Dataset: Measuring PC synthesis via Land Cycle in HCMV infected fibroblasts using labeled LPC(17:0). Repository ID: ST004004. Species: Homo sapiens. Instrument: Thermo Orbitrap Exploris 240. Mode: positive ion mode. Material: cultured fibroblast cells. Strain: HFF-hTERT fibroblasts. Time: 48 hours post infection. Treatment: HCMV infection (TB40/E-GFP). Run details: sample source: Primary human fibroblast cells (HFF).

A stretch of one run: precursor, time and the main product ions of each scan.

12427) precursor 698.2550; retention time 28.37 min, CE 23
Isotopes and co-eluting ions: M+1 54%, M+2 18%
strong (>30%): 369.1211 220.9963 121.1082 683.2308 239.0959 505.2490 88.9782 246.9011 79.0996 327.2044 487.8276

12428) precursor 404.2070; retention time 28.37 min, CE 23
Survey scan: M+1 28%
strong (>30%): 88.9782 381.8838 399.8872 183.1247 312.7628 77.0842

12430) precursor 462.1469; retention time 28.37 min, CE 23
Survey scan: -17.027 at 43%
strong (>30%): 365.0103 71.0515 193.8839 316.3466

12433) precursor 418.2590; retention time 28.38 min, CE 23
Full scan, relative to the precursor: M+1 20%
strong (>30%): 202.0896 55.6334 141.6432 180.2821 52.2841 319.5491 318.8850 177.6138 59.7397 104.6885 357.3003

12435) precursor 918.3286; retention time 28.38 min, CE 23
strong (>30%): 228.9625
medium (5-30%): 842.4825 291.0681 169.9603

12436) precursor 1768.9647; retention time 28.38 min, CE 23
strong (>30%): 1386.8905 194.3647 847.6852 291.3360 469.1151 379.0551 165.7041 206.4702 173.5229

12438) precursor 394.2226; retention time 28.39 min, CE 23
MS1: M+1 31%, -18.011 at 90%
strong (>30%): 228.9696 258.9998 254.2296 71.0821

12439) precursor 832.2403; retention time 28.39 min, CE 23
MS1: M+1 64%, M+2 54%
strong (>30%): 355.0704
medium (5-30%): 299.0622 429.0868 359.0285 281.0511 239.0945 221.0843 228.9650 415.0343 104.9679 169.0180 616.4098 552.7014 159.0128 494.1364

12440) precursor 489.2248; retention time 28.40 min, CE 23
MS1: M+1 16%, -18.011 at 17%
strong (>30%): 489.2254
medium (5-30%): 202.0896 418.9952 52.9234 317.2878 413.3509 132.0460 162.8612

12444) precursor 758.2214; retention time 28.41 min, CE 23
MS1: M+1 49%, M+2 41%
strong (>30%): 299.0615 429.0881 415.0358 503.1069 355.0700 359.0286
medium (5-30%): 281.0511 239.0949 221.0843 149.0451 341.0169 225.0430 167.0559 758.2243 174.2044 194.8822 144.1804 369.1222 253.1654 258.9818 84.8722
weak (<5%): 319.9711

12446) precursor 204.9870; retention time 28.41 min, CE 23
strong (>30%): 204.9869
medium (5-30%): 88.9782 55.9711

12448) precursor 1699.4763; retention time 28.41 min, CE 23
strong (>30%): 635.1362 522.3469 849.1407 282.4512 1121.2369 349.4650 270.5688 490.9278 318.3342 173.3255 183.9708

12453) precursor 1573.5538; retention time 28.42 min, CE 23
strong (>30%): 228.9703 202.0894 766.8721 799.0298 561.5333 632.1539
medium (5-30%): 371.7576 159.7596 915.6259 274.2581 177.9051 187.9614 543.0470 285.7777

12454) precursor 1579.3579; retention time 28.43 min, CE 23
strong (>30%): 1055.3112 257.6338 297.9186

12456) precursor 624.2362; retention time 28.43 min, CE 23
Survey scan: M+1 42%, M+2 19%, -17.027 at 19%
strong (>30%): 460.7039 374.2418 164.8702 137.9429 234.1058 467.1197 128.9666 262.0341

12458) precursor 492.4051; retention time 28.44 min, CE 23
strong (>30%): 450.1595 263.2647 203.7815 53.8986 168.0820 89.9143

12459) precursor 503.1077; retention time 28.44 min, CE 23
strong (>30%): 299.0628 415.0383 281.0505 205.7632 65.0149 277.2633 61.9444 321.0956 207.9577 87.0244 302.0864 202.1813

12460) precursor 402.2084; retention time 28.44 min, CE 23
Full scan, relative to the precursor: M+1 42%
strong (>30%): 178.9005 295.2419 67.0602 270.0549 117.0267 355.3147 296.0651 104.0712 115.9079

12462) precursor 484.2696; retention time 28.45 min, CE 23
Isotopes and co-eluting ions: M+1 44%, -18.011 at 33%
strong (>30%): 484.2744 356.9623 255.9940 284.0464 76.0928 289.9088 397.1894 133.0015

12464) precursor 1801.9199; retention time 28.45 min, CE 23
strong (>30%): 202.0894 314.9253 461.8061 175.6921 1307.1943 154.5989 438.8946 256.6187

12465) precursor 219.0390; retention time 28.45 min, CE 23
strong (>30%): 219.0383
medium (5-30%): 88.9786 102.0987 152.1438 199.0444

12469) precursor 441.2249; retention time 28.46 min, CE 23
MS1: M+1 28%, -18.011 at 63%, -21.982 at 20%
strong (>30%): 441.2242
medium (5-30%): 202.0895
weak (<5%): 210.2027 151.8229 92.0472 335.3237 308.2788 58.9990 217.0878 81.8682 228.8641 74.9765

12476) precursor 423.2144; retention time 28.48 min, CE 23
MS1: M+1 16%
strong (>30%): 423.2142
medium (5-30%): 367.2195 88.9786 145.8452 380.7975 152.0916 288.9811 60.9189

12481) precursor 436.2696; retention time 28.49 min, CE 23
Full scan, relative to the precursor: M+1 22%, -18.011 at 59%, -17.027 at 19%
strong (>30%): 290.1344 116.8623 98.9305 228.9702 329.7276 252.0923

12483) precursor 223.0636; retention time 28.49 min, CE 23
strong (>30%): 223.0638
medium (5-30%): 118.0073

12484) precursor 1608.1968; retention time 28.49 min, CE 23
strong (>30%): 202.0777
medium (5-30%): 173.1881 219.7114 697.3025 1535.6619 549.7634 669.5331 170.4498 266.2473 679.9313

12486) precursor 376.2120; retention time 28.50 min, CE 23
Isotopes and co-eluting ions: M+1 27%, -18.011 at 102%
strong (>30%): 202.0777 88.9782
medium (5-30%): 228.9605 203.0821 184.9695 71.9968 55.9922 241.7271

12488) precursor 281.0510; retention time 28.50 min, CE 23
strong (>30%): 202.0775 281.0514
medium (5-30%): 228.9657 67.9360 55.0191 85.9402 142.1448 142.0679 133.0982

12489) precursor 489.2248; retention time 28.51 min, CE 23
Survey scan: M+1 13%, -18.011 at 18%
strong (>30%): 202.0772
medium (5-30%): 228.9584 87.8714 83.0701 444.7326 316.2720 61.0749 122.1005 280.1315

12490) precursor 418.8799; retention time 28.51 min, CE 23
strong (>30%): 202.0778
medium (5-30%): 151.0887 80.8968 89.0293

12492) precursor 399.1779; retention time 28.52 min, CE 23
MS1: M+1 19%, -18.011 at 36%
strong (>30%): 399.1775
medium (5-30%): 202.0775
weak (<5%): 67.1232 52.9024 252.5895 73.8132 112.4825 76.4252 56.4269 75.7995 140.6938

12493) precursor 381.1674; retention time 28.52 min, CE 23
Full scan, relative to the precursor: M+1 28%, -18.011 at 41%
strong (>30%): 381.1668 202.0775
medium (5-30%): 316.8222 110.5944 113.1935 60.6035

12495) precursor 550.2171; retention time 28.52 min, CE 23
strong (>30%): 202.0781
medium (5-30%): 137.0594 226.0742 228.7546 385.0348 393.9546 202.9710 97.9871 183.8109 182.8749

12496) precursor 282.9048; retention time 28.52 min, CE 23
strong (>30%): 202.0776
medium (5-30%): 188.9504 66.0705

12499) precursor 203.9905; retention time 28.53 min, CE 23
strong (>30%): 203.9907 202.0776
medium (5-30%): 46.0451 90.9363 48.0070

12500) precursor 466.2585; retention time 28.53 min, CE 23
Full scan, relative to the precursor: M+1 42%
strong (>30%): 202.0780
medium (5-30%): 105.9391 160.8257 186.8447 193.0276 269.9586 90.9654 270.2593

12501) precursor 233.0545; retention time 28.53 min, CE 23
strong (>30%): 233.0543 228.9671
medium (5-30%): 88.9782 207.0016 219.0170 74.0772 165.8014 192.1561 228.7437 58.0329

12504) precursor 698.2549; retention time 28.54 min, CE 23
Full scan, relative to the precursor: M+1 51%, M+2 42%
strong (>30%): 491.5710 572.5958 417.9438 110.9707 146.0527 75.9646 239.0953 101.9060

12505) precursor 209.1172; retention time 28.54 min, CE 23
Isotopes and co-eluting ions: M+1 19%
strong (>30%): 209.1172 135.0804

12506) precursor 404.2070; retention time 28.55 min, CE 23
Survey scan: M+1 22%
strong (>30%): 344.3358 358.8061 117.6182 85.5237 51.4508 69.0290
